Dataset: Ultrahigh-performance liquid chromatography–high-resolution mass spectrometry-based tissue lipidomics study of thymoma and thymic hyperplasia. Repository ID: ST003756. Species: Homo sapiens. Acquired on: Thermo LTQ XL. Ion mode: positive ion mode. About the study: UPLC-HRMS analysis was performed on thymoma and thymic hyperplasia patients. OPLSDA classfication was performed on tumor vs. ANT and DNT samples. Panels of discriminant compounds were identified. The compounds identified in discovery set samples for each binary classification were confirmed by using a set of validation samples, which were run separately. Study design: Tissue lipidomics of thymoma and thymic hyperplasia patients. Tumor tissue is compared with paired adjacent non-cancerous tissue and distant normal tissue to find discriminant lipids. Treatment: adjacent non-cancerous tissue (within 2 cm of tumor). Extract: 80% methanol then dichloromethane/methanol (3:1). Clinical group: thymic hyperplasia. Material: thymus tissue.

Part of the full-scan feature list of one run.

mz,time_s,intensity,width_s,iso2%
144.981,3,4.2e3,21,-
116.106,20,2.8e4,11,-
139.122,22,3.4e4,9,-
145.169,23,5.0e4,12,-
430.407,23,1.7e4,19,-
359.370,23,4.2e3,30,-
384.346,26,3.2e4,17,-
636.395,29,7.6e3,4,-
570.356,30,6.6e3,7,-
481.686,30,5.7e3,9,-
680.421,30,4.4e3,3,-
182.103,31,4.7e4,4,-
120.101,31,4.2e4,5,-
520.330,31,4.2e4,6,-
358.200,31,3.4e4,5,-
194.138,31,2.7e4,6,-
564.356,31,2.2e4,6,-
192.122,31,1.5e4,5,-
608.381,31,1.3e4,6,-
216.063,31,6.4e3,5,-
652.408,31,5.6e3,5,-
114.066,32,7.5e4,6,-
217.105,32,6.4e4,5,-
349.182,32,6.0e4,5,-
345.230,32,2.5e4,6,-
520.338,32,2.0e4,3,-
126.127,32,1.8e4,5,-
409.188,32,1.7e4,7,-
345.271,32,1.7e4,4,-
105.103,32,1.4e4,5,-
437.233,32,1.4e4,5,-
481.259,32,1.3e4,4,-
146.117,32,1.2e4,5,-
157.169,32,1.2e4,5,-
127.072,32,1.0e4,4,-
182.081,32,9.9e3,7,-
328.232,32,9.2e3,7,-
218.139,32,8.1e3,6,-
246.184,32,5.6e3,4,-
172.094,33,6.7e4,5,-
175.001,33,5.0e4,4,-
453.207,33,4.2e4,7,-
239.149,33,4.0e4,6,-
126.021,33,3.8e4,7,-
195.122,33,3.8e4,6,-
393.208,33,2.6e4,6,-
199.990,33,2.5e4,4,-
212.149,33,2.4e4,7,-
497.233,33,2.3e4,6,-
120.065,33,2.0e4,6,-
115.086,33,2.0e4,7,-
310.912,33,1.7e4,4,-
173.078,33,1.7e4,4,-
287.244,33,1.5e4,6,-
453.214,33,1.3e4,6,-
147.076,33,1.2e4,7,-
143.048,33,1.1e4,4,-
446.885,33,1.1e4,5,-
212.118,33,1.1e4,5,-
283.174,33,9.9e3,6,-
232.154,33,7.0e3,4,-
166.086,34,7.4e4,6,-
277.105,34,7.3e4,5,-
175.119,34,5.5e4,8,-
215.125,34,3.6e4,4,-
279.204,34,3.1e4,4,-
295.178,34,2.7e4,4,-
289.248,34,2.3e4,5,-
133.097,34,2.1e4,5,-
350.289,34,2.1e4,5,-
268.180,34,2.0e4,6,-
541.210,34,1.7e4,5,-
198.727,34,1.7e4,13,-
378.319,34,1.6e4,8,-
112.086,34,1.5e4,5,-
172.133,34,1.4e4,6,-
186.148,34,1.4e4,5,-
302.280,34,1.4e4,6,-
234.206,34,1.4e4,5,-
288.253,34,1.3e4,12,-
284.206,34,1.3e4,7,-
233.078,34,1.2e4,6,-
242.175,34,1.1e4,5,-
168.123,34,1.1e4,8,-
326.885,34,8.9e3,5,-
155.154,34,8.6e3,6,-
212.164,34,7.5e3,5,-
437.239,34,7.3e3,4,-
331.274,34,5.2e3,4,-
230.175,34,5.0e4,5,-
188.175,34,4.4e4,5,-
250.178,34,4.1e4,4,-
516.329,34,3.9e4,4,-
273.167,34,3.5e4,5,-
284.269,34,2.8e4,7,-
259.238,34,2.7e4,6,-
285.253,34,2.5e4,8,-
200.164,34,2.2e4,4,-
409.160,34,1.6e4,4,-
252.136,34,1.6e4,4,-
229.191,34,1.5e4,5,-
240.181,34,1.5e4,5,-
147.076,34,1.3e4,7,-
193.143,34,1.3e4,4,-
541.259,34,1.3e4,5,-
256.190,34,1.2e4,5,-
277.167,34,1.2e4,4,-
365.162,34,1.1e4,7,-
146.165,34,1.1e4,9,-
292.180,34,1.1e4,6,-
232.191,34,1.0e4,6,-
165.102,34,9.8e3,4,-
232.227,34,9.2e3,4,-
282.146,34,7.9e3,4,-
446.253,34,5.5e3,4,-
518.308,35,5.0e4,9,-
147.112,35,4.9e4,9,-
240.196,35,3.9e4,5,-
632.412,35,3.3e4,5,-
476.261,35,3.0e4,4,-
273.493,35,2.4e4,7,-
251.185,35,1.9e4,5,-
474.282,35,1.7e4,10,-
530.231,35,1.3e4,4,-
632.253,35,1.3e4,4,-
148.060,35,1.2e4,5,-
113.095,35,8.0e3,5,-
460.285,36,6.1e4,9,-
460.255,36,5.3e4,8,-
189.097,36,3.2e4,8,-
616.417,36,3.0e4,4,-
260.258,36,1.9e4,5,-
504.292,36,1.7e4,8,-
242.212,36,1.4e4,10,-
216.160,36,1.2e4,5,-
486.282,36,9.2e3,8,-
502.279,36,7.1e3,9,-
318.293,37,7.2e4,7,16
660.444,37,5.9e4,5,-
460.252,37,4.8e4,10,-
432.209,37,4.5e4,7,-
432.266,37,4.2e4,7,-
196.854,37,3.9e4,7,-
318.281,37,3.8e4,6,-
151.035,37,3.1e4,8,-
460.236,37,2.8e4,8,-
503.308,37,2.8e4,8,-
362.333,37,2.3e4,6,-
362.314,37,1.7e4,6,-
254.211,37,1.2e4,7,-
432.299,37,1.1e4,6,-
172.063,37,1.0e4,16,-
196.934,37,7.3e3,7,-
196.775,37,6.8e3,7,-
510.279,37,5.5e3,5,-
320.974,37,5.1e3,7,-
433.248,38,5.9e4,10,-
192.138,38,5.0e4,5,-
244.227,38,3.6e4,6,-
460.290,38,3.2e4,6,-
851.392,38,1.8e4,5,-
818.406,38,1.7e4,4,-
460.224,38,1.1e4,8,-
198.740,38,7.3e3,7,-
275.282,39,6.0e4,7,-
433.253,39,4.4e4,7,-
108.060,39,2.1e4,7,-
416.221,39,1.9e4,9,-
429.140,39,1.7e4,10,-
115.068,39,1.5e4,10,-
483.246,39,1.2e4,7,-
965.555,39,1.2e4,10,-
198.725,39,1.2e4,14,-
450.376,39,1.1e4,7,-
1111.638,39,9.7e3,5,-
527.308,39,7.0e3,11,-
135.079,39,6.6e3,6,-
755.224,39,6.0e3,7,-
489.301,40,4.5e4,9,-
275.285,40,4.3e4,8,-
256.227,40,3.1e4,6,-
198.733,40,2.8e4,8,-
476.274,40,2.4e4,5,-
555.523,40,1.9e4,5,-
794.914,40,1.8e4,13,-
617.960,40,1.4e4,11,-
492.270,40,1.4e4,8,-
267.243,40,1.2e4,5,-
526.287,40,1.2e4,7,-
256.248,40,9.6e3,6,-
196.930,40,9.1e3,7,-
196.770,40,8.9e3,7,-
315.287,40,8.1e3,7,-
1142.269,40,7.1e3,14,-
312.300,40,6.2e3,8,-
196.848,41,4.4e4,4,-
283.741,41,3.8e4,9,-
518.284,41,2.7e4,8,-
244.263,41,2.7e4,6,-
198.730,41,2.6e4,14,-
